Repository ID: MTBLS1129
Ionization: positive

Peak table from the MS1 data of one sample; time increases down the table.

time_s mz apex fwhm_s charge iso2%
41 195.539 2.3e3 5 - -
42 250.025 3.0e3 2 - -
42 286.092 2.9e3 3 - -
42 241.156 2.5e3 2 - -
42 229.973 2.2e3 3 - -
42 202.516 2.1e3 4 - -
43 248.146 2.7e3 6 - -
43 241.976 2.9e3 5 - -
43 404.014 2.7e3 7 - -
44 227.066 2.8e3 4 - -
44 339.068 2.0e3 25 - -
44 229.145 2.1e3 4 - -
44 169.976 2.1e3 17 - -
44 261.898 2.2e3 22 - -
45 265.020 3.0e3 7 - -
45 325.921 2.3e3 4 - -
45 102.012 2.2e3 12 - -
45 173.926 2.1e3 5 - -
45 325.916 2.7e3 13 - -
45 271.916 2.1e3 8 - -
45 255.942 6.0e3 10 - -
45 279.907 2.5e3 14 - -
45 165.046 5.0e3 13 2 -
46 231.907 3.1e3 11 - -
46 266.882 2.3e3 11 - -
47 272.933 3.1e3 12 - -
47 139.987 4.6e3 42 - -
48 206.048 1.2e4 6 1 -
48 255.006 2.5e3 3 - -
48 218.977 4.3e3 3 - -
48 96.960 2.7e3 59 - -
48 271.913 2.1e3 2 - -
49 257.975 4.6e3 16 - -
49 216.083 3.0e3 8 - -
50 203.007 1.3e4 4 - -
50 181.025 6.4e3 4 - -
50 213.509 2.9e3 6 - -
50 227.072 2.7e3 3 - -
50 171.534 1.4e4 6 - -
50 313.051 7.7e3 5 1 22
50 346.017 5.1e3 5 - -
50 347.037 4.7e3 7 - -
50 364.063 4.0e3 8 - -
50 412.980 3.1e3 6 - -
50 126.993 3.0e3 3 - -
50 180.540 2.7e3 5 - -
51 162.529 9.8e3 5 2 -
51 196.985 4.0e3 6 - -
51 210.017 3.7e3 4 - -
51 380.993 3.6e3 6 - -
51 261.057 1.3e4 6 - -
51 192.007 4.3e3 6 - -
51 283.024 4.0e3 5 - -
51 301.076 2.9e3 22 - -
51 258.130 2.0e3 8 - -
52 325.914 2.1e3 2 - -
52 91.053 6.9e3 4 1 -
52 204.062 2.7e3 3 - -
52 317.997 2.4e3 5 - -
52 121.063 2.1e3 4 - -
52 349.987 2.1e3 5 - -
52 266.033 1.0e4 4 - -
52 111.009 3.9e3 79 - -
53 95.048 1.0e4 6 - -
54 322.076 3.8e3 6 - -
54 137.045 3.3e3 5 - -
54 130.014 3.1e3 10 - -
55 360.021 3.5e3 3 - -
55 189.007 7.3e3 3 - -
55 344.056 4.0e3 6 1 -
55 189.520 3.0e3 6 - -
55 216.053 6.3e3 3 1 -
55 180.515 2.6e3 6 - -
56 132.100 5.6e3 3 - -
56 86.096 5.2e3 3 1 -
56 236.995 3.0e3 2 - -
56 248.149 3.7e3 4 - -
57 273.955 9.8e3 17 - -
57 220.169 2.2e3 4 - -
57 274.965 2.2e3 3 - -
57 185.557 2.5e3 4 - -
58 158.961 6.9e3 41 - -
58 236.999 3.3e3 2 - -
58 241.976 2.8e3 5 - -
58 255.942 7.0e3 4 - -
58 257.975 5.5e3 7 - -
58 220.023 4.9e3 21 - -
58 195.961 4.1e3 14 - -
58 218.974 4.0e3 5 - -
58 137.969 2.6e3 20 - -
58 172.955 2.0e3 31 - -
58 307.908 3.0e3 23 - -
58 145.001 2.8e3 16 - -
58 255.010 2.6e3 11 - -
58 279.907 2.3e3 3 1 -
58 357.075 2.3e3 2 - -
58 266.882 2.2e3 4 - -
59 272.933 3.8e3 4 - -
59 132.902 2.2e3 32 - -
59 176.036 4.3e3 4 - -
59 239.962 3.2e3 10 - -
59 231.907 3.7e3 5 - -
60 170.065 2.6e3 4 - -
60 359.042 2.2e3 4 - -
60 318.015 2.2e3 4 - -
61 86.096 1.0e4 3 1 -
61 300.005 4.3e3 4 - -
61 234.065 3.6e3 4 - -
61 200.075 2.3e3 4 - -
61 347.148 2.2e3 3 - -
61 77.039 1.2e4 1 - -
61 88.023 1.0e4 1 - -
61 280.099 7.7e3 2 - -
61 252.037 5.0e3 2 - -
61 100.110 4.7e3 2 - -
61 216.951 3.2e3 2 - -
61 101.950 3.2e3 34 - -
61 470.187 2.2e3 2 - -
61 192.939 2.0e3 2 - -
61 149.954 2.0e3 2 - -
62 307.911 3.2e3 4 - -
62 385.129 5.0e3 5 1 -
63 339.072 2.5e3 3 - -
63 231.907 4.3e3 4 - -
64 169.044 2.6e3 11 - -
64 241.976 3.0e3 3 - -
64 229.142 2.2e3 4 - -
65 165.047 5.9e3 23 - -
65 279.910 2.7e3 1 - -
65 271.920 2.1e3 5 - -
65 255.945 7.2e3 7 - -
65 130.016 3.1e3 7 - -
66 189.007 6.9e3 3 - -
66 255.942 6.8e3 2 - -
67 159.968 9.9e3 80 - -
67 220.166 2.7e3 6 - -
67 218.974 3.9e3 5 - -
68 216.089 2.7e3 2 - -
69 279.910 2.8e3 3 - -
69 112.006 3.8e3 76 - -
69 307.905 2.8e3 7 - -
69 126.989 4.0e3 10 - -
69 241.976 3.0e3 2 - -
69 174.052 2.1e3 18 - -
70 272.933 4.6e3 15 - -
70 231.907 4.0e3 4 - -
70 271.916 2.4e3 3 - -
70 220.169 2.8e3 3 - -
70 357.080 2.7e3 8 - -
71 276.143 4.7e3 4 1 -
71 195.965 4.1e3 6 - -
71 236.999 3.7e3 13 - -
71 255.010 2.9e3 10 - -
71 169.048 2.8e3 3 - -
71 146.975 3.1e3 23 - -
71 271.913 2.4e3 3 - -
71 229.142 2.0e3 3 - -
72 129.979 3.3e3 3 - -
72 230.889 2.2e3 51 - -
72 195.961 4.2e3 33 - -
73 255.945 8.6e3 13 - -
73 231.907 4.6e3 2 - -
73 139.986 4.5e3 8 - -
73 169.044 2.9e3 18 - -
73 266.882 2.4e3 9 - -
74 239.962 3.5e3 2 - -
74 129.980 3.5e3 5 - -
74 357.081 2.7e3 3 - -
75 137.970 3.0e3 23 - -
75 216.086 2.5e3 6 - -
75 239.966 3.7e3 3 - -
75 167.549 3.5e3 65 - -
76 290.086 1.4e4 5 1 -
76 220.166 3.2e3 7 - -
76 249.918 2.0e3 7 - -
76 257.975 5.8e3 10 - -
77 126.989 3.8e3 26 - -
77 191.939 2.0e3 27 - -
78 218.148 1.3e4 7 - -
78 139.989 4.0e3 2 - -
78 218.151 1.3e4 24 - -
79 261.898 2.7e3 43 - -
79 282.907 2.1e3 8 - -
79 220.169 2.9e3 3 - -
80 216.083 2.6e3 3 - -
80 249.915 2.0e3 3 - -
80 231.907 4.6e3 4 - -
80 139.986 4.4e3 31 - -
80 316.052 5.7e3 90 - -
80 165.050 5.0e3 2 - -
80 182.985 4.1e3 102 - -
80 289.927 3.7e3 99 - -
80 307.905 3.1e3 10 - -
81 220.166 3.0e3 3 - -
81 271.913 2.3e3 5 - -
81 257.975 5.8e3 4 1 -
81 218.974 4.0e3 14 - -
81 130.015 3.2e3 4 - -
82 185.115 5.8e3 3 - -
82 255.945 8.2e3 15 - -
82 129.980 3.3e3 4 - -
82 236.999 3.3e3 4 - -
83 255.010 2.8e3 19 - -
83 165.046 5.5e3 11 - -
84 325.919 2.9e3 33 - -
84 241.979 3.1e3 9 - -
84 216.086 2.7e3 5 - -
85 257.979 5.9e3 13 - -
85 186.049 5.3e3 4 - -
85 239.966 3.3e3 3 - -
87 236.995 3.1e3 2 - -
87 325.914 2.6e3 3 - -
87 306.081 1.2e4 7 - -
87 102.013 2.1e3 3 - -
88 308.046 9.1e3 9 - -
88 322.054 3.5e3 9 - -
88 229.152 5.2e3 4 1 -
88 135.029 3.0e3 6 - -
88 236.999 3.0e3 3 - -
88 368.053 2.3e3 6 - -
89 371.051 1.2e4 6 1 -
89 284.099 9.3e3 6 - -
89 574.162 6.7e3 5 1 -
89 237.989 4.8e3 6 - -
89 119.035 8.9e3 6 - -
89 193.002 5.7e3 7 - -
89 559.392 4.9e3 3 - -
89 337.062 3.8e3 6 1 -
89 216.017 2.9e3 2 - -
89 569.155 2.1e3 7 1 -
89 159.027 1.3e4 8 - -
89 269.086 7.1e3 7 - -
89 309.042 5.7e3 9 - -
89 429.066 5.3e3 7 - -
89 370.028 5.3e3 6 - -
89 154.020 4.8e3 6 2 -
89 482.998 4.4e3 7 - -
89 205.021 3.5e3 7 - -
89 638.110 2.9e3 5 1 -
89 369.013 2.8e3 7 - -
89 132.903 2.6e3 121 - -
90 412.078 5.6e3 6 - -
90 388.042 4.2e3 6 - -
90 621.121 2.9e3 6 - -
90 222.040 2.8e3 4 - -
91 147.037 2.5e3 6 - -
91 318.880 1.1e4 2 - -
91 194.154 1.1e4 44 - -
91 163.028 1.1e4 1 - -
91 188.920 1.1e4 2 - -
91 88.022 9.8e3 1 - -
91 77.038 9.3e3 1 - -
91 350.836 7.9e3 2 - -
91 280.097 7.4e3 2 - -
91 100.111 6.9e3 1 - -
91 368.848 5.0e3 2 - -
91 467.024 4.2e3 1 - -
91 250.941 3.0e3 2 - -
91 216.951 2.0e3 24 - -
92 124.086 2.0e3 27 - -
92 231.907 4.5e3 7 - -
92 218.977 3.7e3 3 - -
93 218.974 4.1e3 3 - -
93 230.889 2.1e3 13 - -
94 257.975 5.4e3 2 - -
94 130.016 3.3e3 10 - -
94 263.928 2.0e3 8 - -
94 283.165 2.6e3 4 - -
95 215.092 6.8e3 137 - -
95 241.976 3.0e3 5 - -
95 101.950 2.8e3 21 - -
96 146.975 3.2e3 19 - -
96 247.167 2.4e3 10 - -
97 129.978 3.3e3 5 - -
97 255.006 2.6e3 3 - -
97 263.928 2.0e3 8 - -
98 239.969 3.5e3 3 - -
98 169.048 3.0e3 3 - -
99 307.908 3.1e3 50 - -
100 255.942 7.6e3 2 - -
100 236.999 3.3e3 7 - -
100 274.965 3.2e3 40 - -
100 191.939 2.1e3 35 - -
101 282.907 2.0e3 5 - -
101 185.559 3.8e3 46 - -
102 160.987 1.2e4 191 - -
102 325.920 3.0e3 17 - -
102 147.989 2.3e3 90 - -
102 204.045 2.0e3 10 - -
103 220.169 2.8e3 9 - -
103 229.139 2.1e3 6 1 -
103 308.954 2.4e3 13 - -
103 290.944 8.3e3 143 - -
103 257.975 6.3e3 8 - -
103 216.089 2.6e3 3 - -
104 203.034 7.9e3 61 - -
104 220.023 6.7e3 23 - -
104 187.055 5.5e3 72 - -
104 357.076 3.1e3 39 - -
104 171.993 2.4e3 89 - -
104 273.955 1.3e4 97 - -
104 279.907 2.6e3 3 - -
104 118.122 8.2e3 51 - -
104 130.015 3.6e3 9 - -
104 220.166 3.0e3 2 - -
104 282.910 2.0e3 4 - -
105 195.963 3.5e3 4 - -
105 79.018 6.3e3 90 - -
105 239.966 3.6e3 3 1 -
106 162.007 4.1e3 98 - -
106 274.965 3.2e3 23 - -
106 293.072 3.9e3 4 1 -
107 123.053 1.1e4 3 - -
107 134.117 1.1e4 8 1 -
107 231.907 4.2e3 18 - -
108 279.910 2.1e3 2 - -
109 236.999 3.2e3 7 - -
109 334.519 3.1e3 3 2 -
109 364.099 3.6e3 3 1 -
109 257.979 6.5e3 9 - -
109 218.974 4.4e3 17 - -
109 145.001 3.4e3 60 - -
110 255.945 8.8e3 12 - -
110 246.206 5.5e3 3 - -
110 169.045 3.9e3 30 - -
110 174.053 2.1e3 9 - -
110 192.064 3.7e3 3 - -
110 255.010 2.6e3 5 - -
111 167.011 1.1e4 24 - -
111 216.086 2.8e3 8 - -
111 325.915 2.4e3 6 - -
112 653.112 5.5e3 2 - -
112 330.056 2.9e3 3 - -
112 244.216 2.3e3 2 - -
112 327.059 1.3e4 2 2 -
112 542.067 1.3e4 2 1 -
112 136.061 9.3e3 3 - -
112 338.048 4.7e3 2 2 -
112 388.011 4.7e3 2 - -
112 630.086 4.6e3 3 - -
112 397.012 3.8e3 2 - -
112 263.354 3.7e3 2 - -
112 478.109 3.2e3 2 - -
112 268.103 2.7e3 4 - -
112 347.048 2.5e3 2 1 -
113 112.050 1.2e4 3 - -
113 630.079 3.9e3 3 - -
113 691.071 2.1e3 3 - -
113 669.105 9.4e3 2 1 -
113 335.056 5.5e3 2 2 -
113 556.005 4.8e3 3 - -
113 550.118 4.7e3 2 - -
113 294.537 3.6e3 2 2 -
113 518.056 3.5e3 2 - -
113 363.037 3.4e3 2 - -
113 405.010 2.8e3 2 2 -
113 255.006 2.6e3 4 - -
113 324.059 2.5e3 2 - -
113 396.001 2.2e3 2 - -
113 247.167 4.1e3 6 - -
113 124.086 3.6e3 7 - -
113 153.039 3.2e3 2 - -
114 263.068 8.1e3 3 - -
114 254.161 5.4e3 2 - -
114 388.505 2.3e3 3 - -
114 118.064 1.2e4 3 - -
114 149.058 1.1e4 3 1 -
114 654.096 9.3e3 2 1 8
114 267.029 6.7e3 3 - -
114 188.068 5.8e3 2 - -
114 102.046 5.8e3 2 - -
114 333.991 5.3e3 3 - -
114 91.053 5.0e3 2 - -
114 346.526 4.7e3 2 - -
114 119.072 4.0e3 2 - -
114 301.999 3.4e3 3 - -
114 355.532 3.1e3 3 - -
114 77.039 3.0e3 3 - -
114 210.050 2.7e3 2 - -
114 692.050 2.6e3 3 - -
114 245.061 2.5e3 3 - -
114 272.021 2.2e3 3 - -
114 351.999 2.2e3 2 - -
114 310.175 2.0e3 6 - -
115 320.512 4.0e3 2 3 -
115 369.112 3.7e3 2 - -
115 204.036 3.4e3 3 - -
115 93.069 3.3e3 2 - -
115 234.059 2.8e3 3 - -
115 251.045 2.3e3 2 - -
115 491.585 3.9e3 3 - -
115 281.113 2.5e3 3 - -
115 510.557 2.5e3 3 2 -
116 306.052 5.5e3 2 - -
116 589.140 4.4e3 2 - -
116 314.049 4.2e3 2 2 -
116 476.037 2.9e3 2 - -
116 266.882 2.1e3 5 - -
116 462.103 3.3e3 2 - -
116 573.144 2.9e3 2 - -
